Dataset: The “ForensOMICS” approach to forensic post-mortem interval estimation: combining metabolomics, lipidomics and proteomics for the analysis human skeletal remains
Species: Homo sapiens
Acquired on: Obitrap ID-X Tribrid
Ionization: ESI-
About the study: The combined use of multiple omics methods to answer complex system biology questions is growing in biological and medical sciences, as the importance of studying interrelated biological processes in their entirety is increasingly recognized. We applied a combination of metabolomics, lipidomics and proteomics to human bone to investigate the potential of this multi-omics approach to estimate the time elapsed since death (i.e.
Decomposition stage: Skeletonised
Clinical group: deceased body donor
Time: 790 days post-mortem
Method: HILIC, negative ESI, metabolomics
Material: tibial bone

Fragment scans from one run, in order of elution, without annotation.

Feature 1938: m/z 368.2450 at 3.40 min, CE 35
BEGIN PEAKS
61.988/14
156.998/11
181.034/9
183.049/19
199.045/23
216.838/9
224.076/59
226.019/9
264.035/13
266.014/10
268.065/22
296.097/49
324.091/100
END PEAKS

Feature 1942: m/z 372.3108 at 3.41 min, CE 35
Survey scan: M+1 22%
BEGIN PEAKS
75.000/100
83.046/82
90.000/92
134.932/78
247.035/88
END PEAKS

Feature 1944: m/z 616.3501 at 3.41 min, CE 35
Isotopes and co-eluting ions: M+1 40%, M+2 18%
BEGIN PEAKS
100.902/5
146.961/7
167.122/6
174.955/17
283.263/37
284.267/13
306.717/6
322.059/6
352.270/6
375.238/8
376.239/17
413.220/28
463.288/10
480.295/25
481.209/8
481.298/100
555.315/10
571.348/76
END PEAKS

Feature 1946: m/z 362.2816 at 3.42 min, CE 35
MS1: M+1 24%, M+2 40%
BEGIN PEAKS
61.988/50
70.931/17
77.406/14
79.490/14
81.827/14
141.243/15
148.189/15
173.401/69
173.411/100
279.499/18
END PEAKS

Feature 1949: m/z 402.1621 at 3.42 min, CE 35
BEGIN PEAKS
81.881/48
97.071/54
104.932/49
129.975/100
227.786/51
241.232/50
272.029/51
END PEAKS

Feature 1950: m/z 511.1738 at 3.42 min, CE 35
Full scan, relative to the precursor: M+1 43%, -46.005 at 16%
BEGIN PEAKS
102.956/20
107.139/8
121.091/8
167.801/8
184.043/7
210.004/9
225.998/16
228.014/19
238.931/12
260.881/15
313.719/7
315.060/45
328.868/10
333.071/100
380.729/7
396.855/7
465.169/73
END PEAKS

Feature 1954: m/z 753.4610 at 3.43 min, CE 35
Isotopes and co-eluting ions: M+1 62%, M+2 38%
BEGIN PEAKS
104.061/23
143.937/31
150.917/28
153.065/34
165.030/35
174.954/43
297.197/58
303.254/43
306.373/44
323.098/68
413.220/100
425.124/40
481.206/80
493.040/44
END PEAKS

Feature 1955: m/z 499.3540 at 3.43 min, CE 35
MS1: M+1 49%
BEGIN PEAKS
84.870/80
84.931/100
149.995/98
209.832/94
END PEAKS

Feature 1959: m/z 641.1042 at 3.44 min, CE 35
BEGIN PEAKS
100.933/25
141.984/24
158.975/23
180.953/26
212.785/24
250.175/29
332.825/23
373.043/35
463.272/99
505.319/100
533.556/26
595.368/92
END PEAKS

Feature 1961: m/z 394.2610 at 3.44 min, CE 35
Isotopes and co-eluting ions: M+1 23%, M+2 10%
BEGIN PEAKS
85.928/84
102.960/93
174.955/100
279.732/89
291.224/100
END PEAKS

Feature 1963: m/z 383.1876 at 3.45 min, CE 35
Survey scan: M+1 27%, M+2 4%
BEGIN PEAKS
84.938/3
99.925/8
100.933/7
116.928/36
178.896/2
185.896/2
321.186/3
339.198/5
383.188/100
END PEAKS

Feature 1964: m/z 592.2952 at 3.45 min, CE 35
BEGIN PEAKS
80.867/41
197.875/47
218.193/56
341.252/54
342.757/46
370.181/47
539.736/45
592.296/100
END PEAKS

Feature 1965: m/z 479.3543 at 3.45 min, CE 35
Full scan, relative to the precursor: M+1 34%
BEGIN PEAKS
124.921/6
273.760/6
354.001/8
357.779/7
363.061/8
410.656/8
479.355/100
END PEAKS

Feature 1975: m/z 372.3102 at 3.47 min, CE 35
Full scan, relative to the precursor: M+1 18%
BEGIN PEAKS
80.967/51
98.035/53
112.985/100
144.828/55
201.257/56
211.999/53
220.177/62
END PEAKS

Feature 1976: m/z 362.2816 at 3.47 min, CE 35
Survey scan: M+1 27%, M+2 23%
BEGIN PEAKS
61.988/100
81.024/41
142.037/46
256.264/45
275.318/45
END PEAKS

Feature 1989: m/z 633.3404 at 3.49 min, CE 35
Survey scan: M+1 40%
BEGIN PEAKS
114.997/85
200.126/84
228.833/85
281.943/87
328.289/100
338.080/91
338.108/98
348.963/87
END PEAKS

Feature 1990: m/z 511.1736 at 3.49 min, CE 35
BEGIN PEAKS
74.016/10
102.956/14
112.985/12
132.885/10
172.034/10
205.915/11
238.930/30
306.858/11
306.917/14
315.061/29
333.072/100
388.660/12
465.168/49
END PEAKS

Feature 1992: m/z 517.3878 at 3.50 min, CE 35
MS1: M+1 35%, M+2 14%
BEGIN PEAKS
94.035/3
112.985/16
134.871/4
150.870/3
164.047/15
173.060/7
226.094/3
244.887/6
308.242/3
312.875/6
361.956/4
398.318/7
413.341/20
489.098/4
517.388/100
END PEAKS

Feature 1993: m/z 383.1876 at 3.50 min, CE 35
BEGIN PEAKS
93.103/16
108.894/20
116.928/32
178.897/25
274.327/17
362.911/19
383.188/100
END PEAKS

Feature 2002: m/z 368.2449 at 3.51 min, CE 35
BEGIN PEAKS
73.051/11
101.069/11
104.877/12
142.088/12
171.879/14
183.050/13
199.045/32
224.076/67
268.066/24
272.895/15
296.097/79
324.092/100
END PEAKS

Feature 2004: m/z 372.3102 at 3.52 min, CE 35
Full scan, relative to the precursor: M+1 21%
BEGIN PEAKS
68.995/34
78.032/36
92.931/31
112.985/100
260.123/38
260.139/31
263.790/33
348.254/32
360.986/32
END PEAKS

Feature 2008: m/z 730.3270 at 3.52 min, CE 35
BEGIN PEAKS
91.022/32
93.001/5
100.934/14
115.921/8
149.010/34
150.008/5
158.976/9
165.041/100
166.041/18
211.190/4
223.029/32
224.028/12
239.060/12
462.289/15
552.338/11
587.410/4
594.386/12
684.435/13
720.700/5
END PEAKS

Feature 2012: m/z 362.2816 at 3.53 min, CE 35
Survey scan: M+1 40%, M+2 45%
BEGIN PEAKS
61.988/100
63.993/26
77.896/26
125.909/27
156.081/33
173.806/29
261.253/29
END PEAKS

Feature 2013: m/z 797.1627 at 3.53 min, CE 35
BEGIN PEAKS
96.872/48
106.867/54
112.985/90
222.041/88
285.128/91
357.144/87
561.728/100
760.250/93
END PEAKS

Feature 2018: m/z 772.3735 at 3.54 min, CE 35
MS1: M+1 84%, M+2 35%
BEGIN PEAKS
100.933/95
102.982/21
107.888/19
115.920/48
122.968/30
128.893/26
158.974/79
160.188/32
195.199/31
239.754/35
297.843/36
462.282/70
594.380/100
673.422/46
726.477/63
763.159/40
END PEAKS

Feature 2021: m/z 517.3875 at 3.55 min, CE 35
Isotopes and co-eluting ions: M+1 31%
BEGIN PEAKS
112.985/60
164.047/22
167.025/9
244.887/14
290.159/11
413.340/26
517.388/100
END PEAKS

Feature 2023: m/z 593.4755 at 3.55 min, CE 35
BEGIN PEAKS
124.832/38
281.247/62
300.075/39
311.221/100
458.364/41
584.944/46
END PEAKS

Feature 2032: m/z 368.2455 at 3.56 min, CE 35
BEGIN PEAKS
78.892/15
148.828/16
156.998/15
173.094/17
199.044/18
217.945/14
224.076/66
291.754/15
296.096/65
324.092/100
END PEAKS

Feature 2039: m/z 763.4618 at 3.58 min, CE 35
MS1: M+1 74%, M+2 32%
BEGIN PEAKS
99.876/7
101.992/9
122.865/8
224.796/10
311.149/37
317.684/12
381.227/100
409.369/12
595.494/12
627.516/40
627.669/12
696.283/12
717.568/26
END PEAKS

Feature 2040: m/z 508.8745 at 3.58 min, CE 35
BEGIN PEAKS
87.122/24
113.146/24
165.022/23
170.032/24
174.955/64
178.941/24
188.895/24
194.972/32
216.013/25
222.203/27
293.809/27
304.913/100
END PEAKS

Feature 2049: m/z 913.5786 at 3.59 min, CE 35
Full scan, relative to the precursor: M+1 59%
BEGIN PEAKS
99.856/2
131.835/3
161.187/4
170.004/4
175.097/4
257.153/20
275.939/4
277.179/5
330.096/4
460.098/5
605.380/11
621.005/5
641.462/5
667.756/4
748.511/4
913.579/100
END PEAKS

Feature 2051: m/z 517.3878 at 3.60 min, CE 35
BEGIN PEAKS
74.021/13
78.906/12
112.985/100
164.047/13
170.813/12
213.012/11
244.935/17
255.021/13
276.833/12
310.986/13
312.874/17
424.355/13
457.056/13
517.388/40
END PEAKS

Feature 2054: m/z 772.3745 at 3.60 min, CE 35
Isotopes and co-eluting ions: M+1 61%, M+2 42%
BEGIN PEAKS
95.006/37
100.933/89
115.920/65
116.037/35
128.040/45
153.171/53
158.975/95
160.015/43
162.941/46
221.103/53
223.044/61
371.157/65
443.106/69
477.549/74
505.100/62
594.382/100
END PEAKS

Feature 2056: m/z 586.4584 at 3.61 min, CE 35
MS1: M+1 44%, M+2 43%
BEGIN PEAKS
78.297/13
163.624/14
173.404/100
264.548/15
395.168/15
509.755/13
END PEAKS

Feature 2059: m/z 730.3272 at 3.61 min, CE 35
BEGIN PEAKS
100.933/48
136.818/29
149.841/28
158.975/70
165.041/50
205.986/25
223.028/29
229.132/26
360.938/29
396.983/27
462.288/93
482.907/25
552.338/96
594.386/82
684.435/100
699.225/28
END PEAKS

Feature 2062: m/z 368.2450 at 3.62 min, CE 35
BEGIN PEAKS
65.952/20
81.925/18
105.981/22
153.975/18
160.888/18
197.807/23
199.044/26
224.076/55
264.035/23
268.065/18
296.097/69
312.359/21
324.091/100
END PEAKS

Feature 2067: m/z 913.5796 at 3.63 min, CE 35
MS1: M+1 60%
BEGIN PEAKS
96.072/46
99.124/38
99.865/38
112.985/60
125.004/57
125.913/60
139.115/58
389.840/74
494.342/77
518.671/100
648.804/84
752.176/86
END PEAKS

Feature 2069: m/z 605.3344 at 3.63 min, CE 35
BEGIN PEAKS
100.933/100
112.985/19
115.920/72
148.030/19
158.975/80
167.884/18
169.114/19
228.177/20
397.093/20
469.815/22
524.915/17
554.453/19
END PEAKS

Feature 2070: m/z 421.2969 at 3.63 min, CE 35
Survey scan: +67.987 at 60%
BEGIN PEAKS
89.024/100
120.878/33
148.956/79
154.159/32
173.102/35
196.078/33
295.773/31
328.698/34
357.281/66
375.271/36
END PEAKS

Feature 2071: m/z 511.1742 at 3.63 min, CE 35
BEGIN PEAKS
102.956/61
112.985/42
115.839/19
133.842/18
161.923/20
186.977/22
306.918/26
322.676/22
333.072/100
360.234/26
368.748/22
465.168/69
END PEAKS

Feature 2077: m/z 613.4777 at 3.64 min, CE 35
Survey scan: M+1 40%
BEGIN PEAKS
109.030/89
121.017/80
166.911/81
178.967/89
202.174/88
609.648/100
END PEAKS

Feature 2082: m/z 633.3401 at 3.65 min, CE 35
BEGIN PEAKS
104.848/93
186.202/100
186.886/81
330.267/85
END PEAKS

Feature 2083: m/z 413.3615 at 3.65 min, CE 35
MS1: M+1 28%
BEGIN PEAKS
72.992/13
75.008/13
80.917/13
92.957/14
112.985/41
282.717/14
413.362/100
END PEAKS

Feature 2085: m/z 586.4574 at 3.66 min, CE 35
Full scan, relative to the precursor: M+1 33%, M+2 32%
BEGIN PEAKS
74.726/10
113.460/9
134.744/11
148.726/10
158.882/11
163.431/10
173.404/100
173.413/22
298.740/11
538.775/13
END PEAKS

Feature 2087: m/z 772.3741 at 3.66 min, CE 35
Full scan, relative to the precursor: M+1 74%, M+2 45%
BEGIN PEAKS
100.933/79
115.920/50
146.078/26
158.975/84
207.990/29
215.268/28
282.730/26
457.784/31
562.830/33
594.380/100
726.479/51
END PEAKS

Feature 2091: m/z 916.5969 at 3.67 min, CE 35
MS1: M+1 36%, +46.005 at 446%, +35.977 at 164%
BEGIN PEAKS
109.974/11
151.124/16
187.963/19
198.094/16
207.835/21
212.238/18
266.047/19
438.304/21
652.776/24
888.461/26
916.596/100
END PEAKS

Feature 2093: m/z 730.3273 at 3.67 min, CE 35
BEGIN PEAKS
100.019/22
100.934/30
115.921/34
151.014/21
158.975/40
195.856/22
221.998/20
225.813/20
309.858/24
375.239/23
460.436/22
462.287/50
471.337/26
533.686/25
552.339/80
684.434/100
END PEAKS

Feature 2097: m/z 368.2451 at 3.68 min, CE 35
BEGIN PEAKS
74.088/16
183.050/18
199.045/16
202.932/14
224.076/48
296.096/29
324.091/100
END PEAKS

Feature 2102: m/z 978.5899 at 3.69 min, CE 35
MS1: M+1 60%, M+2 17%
BEGIN PEAKS
130.841/63
173.895/76
174.076/78
251.203/75
289.718/90
340.346/89
491.903/90
738.709/95
958.381/100
END PEAKS

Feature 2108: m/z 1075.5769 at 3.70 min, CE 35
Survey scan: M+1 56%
BEGIN PEAKS
106.989/52
110.035/54
132.847/57
134.113/55
158.975/100
212.221/81
228.063/80
235.858/77
239.955/71
351.082/81
371.033/85
373.405/81
549.411/85
618.664/96
776.671/89
781.119/93
END PEAKS

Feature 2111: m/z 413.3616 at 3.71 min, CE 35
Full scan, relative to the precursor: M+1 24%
BEGIN PEAKS
65.918/10
68.995/11
72.104/9
75.008/8
75.910/10
112.985/25
114.049/9
258.068/8
291.820/8
413.362/100
END PEAKS

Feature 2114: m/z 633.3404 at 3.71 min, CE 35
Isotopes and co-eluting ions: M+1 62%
BEGIN PEAKS
217.276/100
281.748/83
310.184/92
311.904/87
330.310/83
333.961/97
334.347/80
364.140/94
427.499/92
459.082/87
END PEAKS

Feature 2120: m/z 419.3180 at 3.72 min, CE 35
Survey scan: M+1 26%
BEGIN PEAKS
68.024/20
89.024/100
138.175/22
148.956/37
189.134/23
216.943/36
244.110/22
357.282/51
372.822/21
END PEAKS

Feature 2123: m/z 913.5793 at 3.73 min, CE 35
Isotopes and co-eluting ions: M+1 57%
BEGIN PEAKS
108.981/5
125.849/5
257.153/21
284.720/9
295.219/8
326.719/7
405.495/7
556.517/9
635.388/9
913.581/100
END PEAKS

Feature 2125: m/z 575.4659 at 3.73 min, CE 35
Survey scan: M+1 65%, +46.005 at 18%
BEGIN PEAKS
127.171/12
136.169/10
137.074/11
175.794/10
215.257/11
226.039/10
293.211/46
332.002/11
337.350/10
344.286/12
479.106/11
575.459/100
END PEAKS

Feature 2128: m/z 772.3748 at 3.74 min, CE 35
BEGIN PEAKS
87.103/24
100.933/63
115.920/41
130.936/32
158.975/100
199.795/42
219.763/46
234.221/41
257.782/42
295.242/49
296.304/41
298.763/51
361.835/46
406.267/53
449.523/46
462.283/53
594.381/92
END PEAKS

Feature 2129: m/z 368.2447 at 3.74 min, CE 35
BEGIN PEAKS
73.985/16
116.015/14
151.122/18
156.998/18
199.044/30
214.085/19
224.076/48
226.018/18
251.998/18
257.734/18
266.013/19
268.066/32
293.694/16
296.097/84
309.702/16
324.092/100
END PEAKS

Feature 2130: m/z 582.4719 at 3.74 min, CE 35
BEGIN PEAKS
127.914/29
138.076/25
157.933/26
174.955/100
217.055/27
240.724/28
242.943/54
293.023/28
349.742/29
388.997/31
476.735/29
536.466/56
561.851/28
END PEAKS

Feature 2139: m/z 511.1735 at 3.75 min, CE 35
BEGIN PEAKS
76.066/24
102.956/50
178.102/27
226.798/29
238.931/35
261.278/23
278.081/24
333.072/100
435.133/27
465.169/64
477.962/28
END PEAKS

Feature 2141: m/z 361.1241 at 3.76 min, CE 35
BEGIN PEAKS
61.988/100
64.896/7
81.956/7
98.896/8
153.125/7
164.115/7
289.078/7
END PEAKS
